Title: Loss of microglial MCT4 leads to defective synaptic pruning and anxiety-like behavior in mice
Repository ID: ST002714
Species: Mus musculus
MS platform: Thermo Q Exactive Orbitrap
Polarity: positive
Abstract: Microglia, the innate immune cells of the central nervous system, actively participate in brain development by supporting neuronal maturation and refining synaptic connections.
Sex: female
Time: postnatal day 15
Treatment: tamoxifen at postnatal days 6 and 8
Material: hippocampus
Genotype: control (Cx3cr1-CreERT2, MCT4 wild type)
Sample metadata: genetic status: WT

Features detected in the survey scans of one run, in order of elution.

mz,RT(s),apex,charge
195.020,108,9.4e4,-
152.071,108,6.9e4,-
227.128,108,6.7e4,-
242.022,108,6.1e4,-
91.508,108,4.6e4,-
94.547,108,4.6e4,-
129.091,108,4.0e4,-
197.154,108,3.7e4,-
182.012,108,4.3e4,-
135.081,108,4.7e5,-
110.017,108,2.7e5,-
165.076,108,2.2e5,-
218.064,108,1.7e5,-
197.551,108,1.0e5,-
189.565,108,1.0e5,-
399.074,108,8.4e4,-
132.035,108,7.2e4,-
129.055,108,4.9e4,-
209.154,108,4.0e4,-
149.988,108,3.8e4,-
85.028,108,3.2e4,-
109.101,109,1.0e5,-
178.991,109,9.6e4,-
164.067,109,9.2e4,-
119.086,109,5.8e4,-
188.958,109,5.5e4,-
468.309,109,4.3e4,-
100.039,109,3.1e4,-
213.142,109,5.5e5,-
132.531,109,2.5e5,-
130.522,109,1.6e5,-
205.017,109,1.6e5,-
131.035,109,1.1e5,-
208.016,109,7.7e4,-
163.991,109,6.9e4,-
108.023,109,6.5e4,-
121.101,109,5.7e4,-
73.047,109,4.7e4,-
267.159,109,4.2e4,-
250.972,109,3.7e4,-
181.048,109,3.5e4,-
133.101,109,3.3e4,-
116.524,109,3.2e4,-
81.045,109,2.6e5,-
111.523,109,5.7e4,-
132.066,109,3.1e4,-
143.107,109,3.0e4,-
125.060,109,2.8e4,-
117.066,110,8.1e4,-
273.167,110,8.0e4,-
502.293,110,6.4e4,-
133.530,110,5.6e4,-
223.180,110,5.2e4,-
251.185,110,4.5e4,-
127.112,110,3.9e4,-
184.134,110,3.6e4,-
424.777,110,3.5e4,-
258.983,110,3.1e4,-
192.022,110,3.0e4,-
400.342,110,2.5e5,1
180.022,110,2.5e5,-
116.107,110,1.9e5,-
194.118,110,1.6e5,-
183.010,110,1.1e5,-
115.077,110,9.9e4,-
274.274,110,9.6e4,-
438.298,110,9.3e4,1
497.343,110,8.8e4,-
102.066,110,8.6e4,-
216.142,110,8.0e4,-
230.248,110,7.2e4,-
392.258,110,7.0e4,-
202.159,110,6.8e4,-
296.147,110,6.3e4,-
190.957,110,5.9e4,-
184.074,110,5.8e4,-
518.322,110,4.8e4,-
112.520,110,4.5e4,-
523.359,110,4.5e4,-
132.056,110,4.1e4,-
406.748,110,8.4e4,-
431.755,110,8.1e4,-
520.340,110,5.8e4,-
330.228,110,5.6e4,-
84.508,110,5.1e4,-
257.168,110,4.3e4,-
530.324,110,3.9e4,-
118.050,110,3.3e4,-
162.575,110,3.1e4,-
137.133,110,3.1e4,-
204.175,110,2.8e4,-
415.763,111,3.1e4,-
218.121,111,9.3e4,-
401.246,111,4.2e4,-
421.265,111,4.1e4,-
73.065,111,2.2e4,-
66.034,111,2.1e4,-
106.053,111,2.2e4,-
68.993,112,1.4e5,-
464.314,112,8.6e4,-
190.072,112,5.8e4,-
415.261,112,5.8e4,-
830.568,112,5.8e4,1
410.762,112,5.5e4,-
407.250,112,4.8e4,-
390.206,112,4.3e4,-
101.071,112,4.8e5,1
407.756,112,4.5e5,2
496.340,112,3.2e5,-
186.131,112,2.3e5,-
494.324,112,2.3e5,1
418.748,112,2.1e5,2
393.740,112,1.5e5,2
432.764,112,1.4e5,2
97.076,112,1.3e5,-
95.060,112,1.3e5,-
804.552,112,1.3e5,1
522.356,112,1.3e5,-
332.243,112,1.1e5,-
544.339,112,1.0e5,1
83.053,112,1.0e5,-
430.748,112,9.5e4,2
526.293,112,9.4e4,1
83.068,112,9.3e4,-
399.770,112,8.8e4,2
756.553,112,8.6e4,1
83.070,112,7.9e4,-
570.283,112,7.8e4,-
755.540,112,7.1e4,-
99.014,112,6.9e4,-
82.998,112,6.2e4,-
207.018,112,5.8e4,-
84.619,112,5.6e4,-
300.290,112,5.5e4,-
420.764,112,5.4e4,-
86.951,112,5.0e4,-
480.309,112,5.0e4,-
428.269,112,4.9e4,-
186.149,112,4.8e4,-
432.258,112,4.7e4,-
274.625,112,4.6e4,-
85.061,112,4.5e4,-
728.520,112,4.0e4,-
478.329,112,3.7e4,-
482.324,112,3.6e4,-
318.300,112,3.6e4,-
516.306,112,3.5e4,-
829.554,112,3.4e4,-
126.022,112,3.3e4,-
139.112,112,3.2e4,-
397.325,112,3.2e4,-
288.641,112,2.9e4,-
142.123,112,2.9e4,-
423.740,112,2.7e4,-
83.086,112,2.4e4,-
398.762,112,2.4e4,-
401.748,112,2.3e4,-
443.755,112,2.2e4,-
100.051,112,2.0e4,-
257.222,112,3.3e5,-
832.585,112,1.5e5,-
302.305,112,1.3e5,-
781.556,112,6.1e4,-
454.293,112,4.5e4,-
83.040,112,4.5e4,-
83.123,112,4.1e4,-
444.764,112,3.9e4,-
83.072,112,3.7e4,-
179.070,112,3.6e4,-
411.740,112,3.5e4,-
143.082,112,2.9e4,-
83.075,112,2.8e4,-
226.159,112,2.8e4,-
393.260,112,2.6e4,-
209.154,112,2.4e4,-
83.066,113,1.0e5,-
83.081,113,3.4e4,-
422.762,113,2.9e4,-
202.126,113,2.6e4,-
754.537,113,1.3e5,-
828.552,113,5.2e4,-
414.254,113,3.7e4,-
751.546,113,3.1e4,-
413.780,113,2.1e4,-
860.510,113,2.0e4,-
780.553,113,7.9e4,-
335.221,113,3.7e4,-
90.507,113,3.5e4,-
795.573,114,2.4e4,-
798.538,114,1.8e4,-
98.984,114,4.5e5,-
140.011,114,4.1e5,-
155.047,114,3.4e5,-
81.393,114,6.4e4,-
771.575,114,1.8e4,-
133.033,114,1.8e4,-
788.550,114,1.5e4,-
773.528,114,1.5e4,-
792.589,114,1.5e4,-
84.619,114,8.1e4,-
789.620,114,7.9e4,-
769.558,114,7.5e4,-
86.951,114,7.2e4,-
724.528,114,6.1e4,-
736.576,114,5.4e4,-
705.526,114,5.0e4,-
783.072,114,3.7e4,-
84.284,114,2.8e4,-
608.393,114,2.2e4,-
365.299,114,1.8e4,-
468.309,114,1.7e4,-
84.731,114,1.7e4,-
356.795,114,1.6e4,-
209.201,114,1.6e4,-
787.546,114,1.5e4,-
89.729,114,1.4e4,-
200.165,115,5.9e4,-
232.137,115,5.1e4,-
703.575,115,3.1e4,1
90.177,115,2.1e4,-
718.539,115,2.1e4,-
281.248,115,1.6e4,-
778.571,115,1.4e4,-
372.243,115,4.5e4,-
337.237,115,4.3e4,-
258.279,115,2.6e4,-
91.505,115,2.0e4,-
176.055,115,1.4e4,-
859.602,115,1.3e4,-
706.539,115,4.0e5,1
226.180,115,1.7e5,-
244.191,115,1.7e5,-
730.539,115,1.2e5,1
315.134,115,1.0e5,-
792.555,115,9.5e4,1
731.606,115,8.7e4,1
426.358,115,7.6e4,1
207.124,115,7.4e4,-
776.559,115,5.5e4,-
836.544,115,3.9e4,-
86.097,115,3.8e4,-
725.531,115,3.2e4,-
356.294,115,3.2e4,-
394.744,115,3.0e4,-
330.228,115,3.0e4,-
796.583,115,2.8e4,1
788.047,115,2.6e4,-
111.023,115,2.6e4,-
77.043,115,2.6e4,-
179.064,115,2.5e4,-
580.361,115,2.5e4,-
752.556,115,2.5e4,-
790.622,115,2.4e4,-
89.841,115,2.4e4,-
799.542,115,2.0e4,-
202.126,115,1.4e4,-
636.425,115,1.2e4,-
734.569,116,5.2e5,1
808.585,116,5.0e5,1
786.601,116,4.2e5,1
729.591,116,2.2e5,1
788.616,116,1.8e5,-
84.508,116,1.7e5,-
834.601,116,1.7e5,1
768.555,116,1.6e5,-
300.290,116,8.2e4,1
833.588,116,7.9e4,-
81.393,116,6.6e4,-
750.544,116,6.3e4,-
746.606,116,5.8e4,1
678.507,116,5.6e4,-
405.285,116,5.6e4,-
387.274,116,4.4e4,-
90.065,116,4.1e4,-
422.311,116,3.9e4,-
718.574,116,3.4e4,-
87.062,116,3.3e4,-
368.425,116,2.8e4,-
87.399,116,2.1e4,-
768.589,116,2.0e4,-
78.503,116,1.7e4,-
81.617,116,1.6e4,-
650.439,116,1.3e4,-
89.507,116,4.2e5,-
520.340,116,1.1e5,1
704.523,116,9.6e4,-
86.951,116,6.6e4,-
332.331,116,6.2e4,-
746.569,116,4.9e4,-
85.061,116,3.4e4,-
744.553,116,3.2e4,1
770.563,116,2.9e4,-
510.355,116,2.6e4,-
81.505,116,2.6e4,-
282.279,116,2.2e4,-
858.599,116,1.9e4,-
184.069,116,1.8e4,-
402.358,116,1.7e4,-
744.589,116,1.7e4,-
772.583,116,1.5e4,-
758.063,116,1.4e4,-
610.335,116,1.4e4,-
125.000,116,1.2e4,-
751.576,116,1.1e4,-
420.248,116,1.1e4,-
429.270,117,1.7e4,-
110.522,117,2.5e5,-
335.222,117,5.6e4,-
317.211,117,3.6e4,-
91.006,117,2.7e4,-
242.022,117,8.0e3,-
365.800,117,7.6e3,-
774.030,117,6.2e3,-
87.510,117,5.6e3,-
214.180,118,3.0e4,-
753.562,118,7.9e3,-
636.387,118,8.5e3,-
748.613,118,6.6e3,-
114.017,118,4.5e3,-
125.096,118,9.4e3,-
416.337,118,5.7e3,-
331.248,119,4.3e4,-
295.227,119,2.5e4,-
313.237,119,1.3e4,-
374.211,119,1.1e4,-
387.274,119,9.2e3,-
856.582,119,4.7e3,-
850.556,119,4.1e3,-
789.047,120,4.3e3,-
294.243,120,4.2e3,-
815.635,120,3.9e3,-
163.076,120,5.8e4,-
246.152,120,5.2e4,-
261.110,120,3.0e4,-
136.022,120,7.2e3,-
760.677,120,4.1e3,-
152.047,120,3.6e3,-
172.153,120,2.9e3,-
78.614,120,2.5e3,-
372.311,121,1.2e5,1
228.196,121,7.1e4,-
239.128,121,3.4e4,-
90.065,121,2.3e4,-
87.062,121,1.7e4,-
566.346,121,1.4e4,1
84.284,121,1.4e4,-
760.642,121,1.3e4,1
89.617,121,1.3e4,-
78.503,121,8.0e3,-
782.643,121,5.7e3,-
87.174,121,5.3e3,-
719.578,121,4.9e3,-
837.550,121,4.5e3,-
92.732,121,3.8e3,-
824.551,121,3.3e3,-
606.377,121,2.8e3,-
325.238,121,1.1e4,-
388.227,121,1.0e4,-
85.067,121,9.8e3,-
356.389,121,5.8e3,-
546.355,121,3.8e3,-
727.545,121,3.4e3,-
156.042,121,3.3e3,-
296.147,122,7.2e3,-
389.231,122,4.8e3,-
524.371,122,3.9e3,-
496.340,122,2.0e5,1
518.322,122,6.0e3,-
225.016,122,1.6e3,-
226.952,123,7.4e3,-
581.364,123,5.6e3,-
84.395,123,5.4e3,-
797.529,123,4.5e3,-
158.964,123,3.6e3,-
574.278,123,3.4e3,-
85.505,123,1.9e3,-
224.989,123,1.7e3,-
105.043,123,8.3e4,-
84.619,123,3.0e4,-
307.227,123,1.6e4,1
122.925,123,1.4e4,-
242.926,123,9.2e3,-
90.177,123,9.1e3,-
87.399,123,8.3e3,-
173.079,123,7.5e3,-
217.105,123,7.4e3,-
81.617,123,7.4e3,-
770.510,123,5.2e3,-
233.079,123,4.8e3,-
85.393,123,3.8e3,-
848.555,123,3.8e3,-
174.938,123,3.7e3,-
256.152,123,3.6e3,-
145.979,123,3.4e3,-
108.081,123,2.6e3,-
87.286,123,1.8e3,-
225.196,124,5.3e4,-
86.096,124,2.4e4,-
74.071,124,1.7e4,-
289.216,124,1.3e4,-
